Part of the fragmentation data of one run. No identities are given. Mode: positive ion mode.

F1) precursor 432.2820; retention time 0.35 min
```text
70.0656/271
72.0812/334
74.0604/164
84.0446/170
84.0810/832
86.0967/977
101.0709/92
101.1075/101
110.0715/160
115.0869/78
116.0708/114
126.0916/212
129.1024/999
130.0865/471
143.1183/140
147.1131/676
155.0819/92
157.1339/544
158.0927/90
159.1130/80
173.0925/110
175.1196/273
185.1289/242
187.1077/113
187.1450/98
218.1507/111
230.1510/145
248.1608/491
```

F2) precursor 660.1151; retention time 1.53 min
```text
59.9569/24
65.0719/28
86.0966/42
133.9118/32
147.1136/38
162.0553/32
238.0403/52
246.0091/44
264.0186/999
282.0294/897
426.9234/35
453.0616/926
454.0660/65
459.2352/35
471.0754/38
501.9739/34
```

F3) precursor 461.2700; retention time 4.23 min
```text
86.0967/23
126.0223/80
159.1171/21
185.1327/16
199.1479/19
208.0640/21
209.1332/34
227.1434/29
227.1800/18
319.2416/48
337.2534/66
389.2521/770
390.2551/81
461.2732/999
```

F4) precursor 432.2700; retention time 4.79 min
```text
76.9252/11
134.0274/57
204.0649/17
212.0399/14
430.2553/19
430.3280/14
432.2742/999
```

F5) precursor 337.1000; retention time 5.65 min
```text
60.8857/571
67.0547/695
81.0703/999
89.0214/769
138.1820/651
237.7526/770
309.2586/734
```

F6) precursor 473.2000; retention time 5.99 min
```text
77.9032/61
104.1066/62
154.9420/232
172.9526/470
178.8430/69
210.9686/311
228.9787/130
273.1900/57
284.3026/58
319.1961/304
337.2057/386
455.1877/259
473.1986/999
```

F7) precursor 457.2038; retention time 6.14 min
```text
57.0704/24
62.0605/21
70.0660/25
124.1098/19
136.9310/172
140.9134/19
141.1095/23
154.9422/478
172.9527/918
190.9630/292
210.9683/160
212.9833/30
215.9965/20
228.9790/130
315.2798/94
391.3782/26
439.1931/487
440.1969/31
457.2036/999
```

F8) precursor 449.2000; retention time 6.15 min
```text
136.0844/18
136.9308/142
154.9420/484
172.9527/913
190.9630/282
192.9574/33
210.9682/420
228.9789/394
246.9895/67
270.9022/20
313.2048/82
375.1621/30
393.1718/102
431.1874/115
449.1986/999
```

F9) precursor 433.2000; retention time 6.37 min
```text
102.9256/18
136.9316/94
154.9419/330
172.9526/797
190.9633/246
192.9574/70
198.9683/20
210.9680/169
211.9767/26
212.9839/24
216.9782/17
228.9788/71
377.1761/17
415.1916/150
433.2038/999
```

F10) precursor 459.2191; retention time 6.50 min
```text
136.9315/134
146.9820/82
154.9419/435
172.9527/999
190.9632/314
192.9572/45
198.9670/26
210.9683/111
211.9748/23
212.9839/39
228.9788/107
441.2087/406
459.2164/979
```

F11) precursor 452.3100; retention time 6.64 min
```text
55.0548/23
57.0703/24
58.0657/23
69.0703/24
83.0857/38
84.0811/104
115.0368/63
155.0107/72
280.3002/999
281.3040/113
298.3108/441
299.3147/23
378.2787/40
434.3039/175
452.3144/163
```

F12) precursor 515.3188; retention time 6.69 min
```text
59.0500/29
86.0964/37
104.1072/118
241.0521/32
515.3205/999
```

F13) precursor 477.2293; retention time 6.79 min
```text
136.9313/163
154.9419/427
155.0108/53
172.9527/846
190.9633/263
192.9567/29
210.9684/391
228.9792/453
229.0021/17
246.9894/75
306.3166/43
323.2260/19
341.2370/85
403.1920/22
421.2039/75
459.2199/144
477.2300/999
```

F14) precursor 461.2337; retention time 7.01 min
```text
128.0501/40
136.9322/54
154.9422/441
172.9526/958
190.9638/251
198.2332/39
207.1169/38
210.9686/188
228.9792/79
351.9019/43
405.2105/47
443.2267/209
461.2357/999
```

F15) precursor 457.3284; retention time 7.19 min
```text
71.9090/31
109.1007/44
113.0001/72
169.0266/255
321.2770/241
322.2794/77
358.8529/37
379.2397/48
457.3291/999
```

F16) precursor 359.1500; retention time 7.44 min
```text
81.0701/42
131.0005/144
143.0004/37
155.0010/37
157.0159/52
167.0003/44
169.0161/155
170.9947/41
174.9905/187
185.0115/228
189.0059/322
199.0274/71
201.0062/80
203.0217/192
209.0111/53
215.0210/56
223.0267/74
225.0441/43
231.0683/48
252.0659/45
262.2403/35
289.0730/53
317.1118/36
317.1794/999
318.1825/353
335.1905/231
336.1936/38
359.1530/423
```

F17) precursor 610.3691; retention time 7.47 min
```text
55.9350/210
72.9376/184
73.9452/59
78.0467/50
78.9400/46
79.0547/229
90.9480/59
106.9165/54
113.9762/72
129.9711/66
131.9873/76
151.9771/109
165.9718/79
183.9813/71
184.0732/81
238.0656/59
251.0734/65
264.0822/110
276.0807/101
284.1225/101
289.0896/72
301.0872/62
303.1039/68
328.1129/192
330.1285/549
332.1437/999
333.1477/87
579.4043/58
```

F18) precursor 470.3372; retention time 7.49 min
```text
72.0266/14
122.0238/13
160.9526/13
213.0887/21
321.2770/570
322.2811/53
470.3373/999
```

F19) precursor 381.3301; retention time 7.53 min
```text
107.8540/39
113.9639/46
129.0479/196
131.9742/41
145.0429/258
184.0740/46
281.1291/44
381.3306/999
```

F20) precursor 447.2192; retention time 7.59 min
```text
74.0802/29
98.9841/40
154.9411/39
155.0109/138
168.9582/261
183.0421/215
184.0737/180
186.9682/999
204.9788/308
212.9843/45
224.9843/53
381.8740/36
433.2043/167
447.2200/184
```

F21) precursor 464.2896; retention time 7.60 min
```text
90.9426/58
202.9393/132
240.9559/68
315.2288/482
464.2902/999
```

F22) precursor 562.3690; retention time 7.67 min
```text
55.9350/353
71.9297/70
72.9374/279
90.9476/248
113.9768/78
128.9636/122
129.9714/185
131.9872/158
133.9662/76
147.9824/67
151.9767/442
165.9713/147
173.9984/75
183.9818/69
210.0335/70
238.0658/282
251.0728/246
252.0810/258
255.0690/128
256.0753/348
265.0898/134
269.0838/326
270.0913/157
283.0995/119
306.1272/352
308.1433/999
309.1471/135
326.1550/167
```

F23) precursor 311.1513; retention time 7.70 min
```text
71.0861/34
81.0702/29
116.9847/47
131.0002/340
140.9853/89
143.0003/271
145.0160/107
153.0212/143
155.0005/32
157.0163/195
167.0368/139
169.0161/120
170.9956/150
171.0319/138
174.9903/485
181.0524/132
185.0112/400
185.0471/54
189.0059/999
195.0677/96
199.0269/256
203.0214/384
209.0834/44
213.0428/122
217.0376/52
279.2325/30
293.2269/154
309.1374/109
```

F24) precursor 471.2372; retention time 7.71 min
```text
142.9389/250
321.2773/44
449.7307/29
471.2375/999
```

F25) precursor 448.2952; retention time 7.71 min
```text
108.0549/46
155.0103/109
172.0493/61
183.0425/37
186.9680/137
299.2352/707
300.2399/227
363.2248/35
369.2977/209
370.3065/32
402.4954/35
448.2954/999
```

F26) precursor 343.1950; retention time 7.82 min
```text
56.9654/72
86.0966/17
104.0528/13
105.0015/7
124.9999/14
128.9865/5
137.0278/5
171.0330/15
183.0340/12
184.0400/6
184.0737/117
211.0644/22
223.0655/6
263.0972/5
264.2690/61
265.2726/7
343.1953/999
```

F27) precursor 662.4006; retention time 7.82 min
```text
55.9350/121
59.0495/57
72.9376/105
90.9481/73
116.9640/54
165.9723/213
168.9960/76
179.9857/61
183.9823/86
222.0338/64
230.1148/51
239.0376/135
245.0189/55
340.1498/89
357.1540/63
358.1194/86
358.1553/386
359.1681/999
606.8259/71
629.5020/58
656.7832/61
```

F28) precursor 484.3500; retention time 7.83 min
```text
107.9177/24
321.2771/525
484.3530/999
```

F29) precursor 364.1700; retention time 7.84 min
```text
132.9957/502
142.9805/376
144.9959/316
155.0169/160
156.9957/335
159.0120/352
168.9962/383
171.0118/359
172.9905/158
176.9857/481
179.0170/147
183.0119/172
184.9907/146
185.0266/152
187.0057/618
191.0014/999
192.0051/126
193.0327/165
201.0228/155
203.0013/154
205.0175/435
209.0638/125
213.0223/457
225.0229/446
226.0255/128
227.0386/361
231.0324/610
237.0234/125
```

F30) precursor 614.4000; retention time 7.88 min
```text
55.9350/97
71.9296/22
72.9374/70
73.9453/23
90.9479/71
128.9636/22
129.9715/73
131.9864/25
151.9769/72
165.9713/74
183.9825/50
224.0499/25
238.0658/27
242.0608/23
243.0664/22
251.0726/29
255.0686/49
256.0757/53
275.0731/160
277.0881/160
278.0964/135
289.0895/27
291.1043/30
295.0989/73
330.1269/54
332.1428/150
334.1593/999
335.1632/123
```

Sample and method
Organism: Mus musculus
Acquired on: Q Exactive
This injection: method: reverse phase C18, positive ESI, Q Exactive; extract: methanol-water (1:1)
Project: ABX 3D Mouse Plates 1-16
